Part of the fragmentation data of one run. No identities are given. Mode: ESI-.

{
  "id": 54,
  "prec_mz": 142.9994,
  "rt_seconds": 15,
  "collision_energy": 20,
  "mass": [117.0362],
  "int": [100]
}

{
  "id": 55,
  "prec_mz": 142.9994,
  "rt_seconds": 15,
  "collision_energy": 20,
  "mass": [112.9849, 117.0284, 124.9851],
  "int": [59, 39, 100]
}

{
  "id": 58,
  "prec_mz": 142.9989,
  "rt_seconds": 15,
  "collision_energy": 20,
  "mass": [117.0353],
  "int": [100]
}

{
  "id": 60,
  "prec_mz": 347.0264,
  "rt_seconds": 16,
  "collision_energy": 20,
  "mass": [229.1052],
  "int": [100]
}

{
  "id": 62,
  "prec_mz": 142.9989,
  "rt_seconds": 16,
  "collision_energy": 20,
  "mass": [140.9850],
  "int": [100]
}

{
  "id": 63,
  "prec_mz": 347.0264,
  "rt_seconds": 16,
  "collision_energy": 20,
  "mass": [257.8908, 258.8739, 303.9083],
  "int": [71, 100, 64]
}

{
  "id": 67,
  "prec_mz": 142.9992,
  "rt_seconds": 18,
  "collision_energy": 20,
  "mass": [117.0329],
  "int": [100]
}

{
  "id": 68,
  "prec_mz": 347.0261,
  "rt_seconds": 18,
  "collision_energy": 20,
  "mass": [101.0223, 165.9979, 174.0172, 183.0829],
  "int": [100, 61, 61, 69]
}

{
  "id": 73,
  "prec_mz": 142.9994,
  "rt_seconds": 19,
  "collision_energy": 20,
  "mass": [142.0680],
  "int": [100]
}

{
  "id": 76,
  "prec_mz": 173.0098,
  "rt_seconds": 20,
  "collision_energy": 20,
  "mass": [148.3488],
  "int": [100]
}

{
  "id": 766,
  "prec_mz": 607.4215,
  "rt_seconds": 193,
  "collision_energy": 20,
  "mass": [176.6647, 194.1921, 199.8111],
  "int": [44, 100, 82]
}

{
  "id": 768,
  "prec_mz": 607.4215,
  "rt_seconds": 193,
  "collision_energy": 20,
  "mass": [157.5873, 570.2383],
  "int": [86, 100]
}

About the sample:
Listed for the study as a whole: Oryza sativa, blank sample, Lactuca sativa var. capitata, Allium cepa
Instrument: Waters Xevo G2 Q-Tof
Run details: organism: Benincasa hispida; tissue: pericarp
Data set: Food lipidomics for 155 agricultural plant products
